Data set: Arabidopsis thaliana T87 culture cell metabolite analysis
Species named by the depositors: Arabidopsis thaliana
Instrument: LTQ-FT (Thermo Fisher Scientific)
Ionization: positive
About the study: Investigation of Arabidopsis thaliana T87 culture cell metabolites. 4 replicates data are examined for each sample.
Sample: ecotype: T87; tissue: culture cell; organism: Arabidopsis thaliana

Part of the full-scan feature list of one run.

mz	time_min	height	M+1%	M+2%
352.160	23.17	6.3e4	22	-
1033.019	23.64	9.9e4	129	-
681.167	23.70	6.8e4	-	-
503.180	23.93	5.8e4	-	-
538.229	23.98	4.6e5	-	-
543.185	23.98	1.3e5	-	-
1058.424	23.99	3.4e5	61	-
1063.379	23.99	1.6e5	61	-
699.281	23.99	1.3e5	56	-
503.192	24.02	9.5e5	31	-
503.181	24.02	1.3e5	28	-
540.245	24.02	1.2e5	30	-
251.596	24.02	6.9e4	-	-
538.217	24.02	5.8e4	-	-
539.233	24.04	1.3e5	20	-
294.264	24.08	1.0e5	-	-
901.220	24.25	7.6e4	-	-
718.275	24.28	7.2e4	41	-
294.264	24.34	9.0e4	-	-
579.172	24.40	9.4e4	28	-
538.229	24.48	1.7e5	27	-
503.192	24.48	1.7e5	35	-
924.141	24.48	8.2e4	-	-
699.266	24.51	1.2e5	44	-
734.303	24.53	9.2e4	47	-
923.973	24.53	8.2e4	-	-
294.264	24.77	8.6e4	-	-
554.946	24.94	6.7e4	87	-
552.209	25.03	1.8e5	27	6
1007.773	25.05	5.9e4	-	-
1231.501	25.05	5.8e4	-	-
1241.752	25.29	8.7e4	-	-
1241.642	25.31	8.6e4	-	-
1117.476	25.31	7.2e4	-	-
1396.597	25.34	8.5e4	-	-
1016.069	25.34	6.8e4	-	-
1396.722	25.34	6.2e4	-	-
931.478	25.34	5.8e4	-	-
1117.575	25.34	5.7e4	-	-
1241.418	25.35	7.8e4	-	-
1117.675	25.35	7.2e4	-	-
294.264	25.37	9.1e4	17	-
1016.160	25.37	6.0e4	-	-
784.686	25.45	2.2e5	54	-
784.435	25.45	1.4e5	147	-
748.282	25.55	9.5e4	42	-
726.383	25.62	1.3e5	81	-
1467.492	25.68	7.8e4	33	-
1467.693	25.68	6.9e4	-	-
1468.094	25.68	6.5e4	-	-
1467.893	25.69	6.5e4	-	-
975.114	25.71	5.9e4	-	-
294.265	25.74	7.0e4	-	-
729.277	25.74	6.1e4	47	-
1307.274	25.92	7.1e4	-	-
819.682	26.14	1.1e5	-	-
845.077	26.14	6.9e4	-	-
872.271	26.14	6.9e4	-	-
932.290	26.15	1.2e5	-	-
901.449	26.15	1.2e5	-	-
819.529	26.15	1.1e5	-	-
872.369	26.15	1.0e5	-	-
795.602	26.15	1.0e5	-	-
294.264	26.15	9.8e4	-	-
901.548	26.15	8.5e4	-	-
819.861	26.15	8.0e4	-	-
872.532	26.15	7.2e4	-	-
872.336	26.17	1.3e5	-	-
932.429	26.17	1.3e5	-	-
965.765	26.17	1.3e5	-	-
1039.977	26.17	1.3e5	-	-
845.106	26.17	1.2e5	-	-
845.231	26.17	1.2e5	-	-
819.770	26.17	1.1e5	-	-
932.396	26.17	1.0e5	-	-
965.729	26.17	1.0e5	-	-
772.843	26.17	9.8e4	-	-
1001.384	26.17	9.7e4	-	-
901.279	26.17	9.5e4	-	-
901.648	26.17	8.6e4	-	-
772.869	26.17	8.5e4	-	-
819.561	26.17	7.9e4	-	-
819.409	26.17	7.8e4	-	-
932.636	26.17	7.7e4	-	-
873.788	26.17	5.8e4	-	-
1039.938	26.18	1.5e5	-	-
819.468	26.18	1.3e5	-	-
819.649	26.18	1.3e5	-	-
932.532	26.18	1.2e5	-	-
795.573	26.18	1.2e5	-	-
1001.348	26.18	1.2e5	-	-
965.655	26.18	1.1e5	-	-
965.908	26.18	1.1e5	-	-
872.466	26.18	1.0e5	-	-
1001.422	26.18	1.0e5	-	-
819.499	26.18	9.3e4	-	-
1287.450	26.18	7.2e4	-	-
1001.610	26.18	7.1e4	-	-
932.358	26.18	7.1e4	-	-
844.951	26.18	6.9e4	-	-
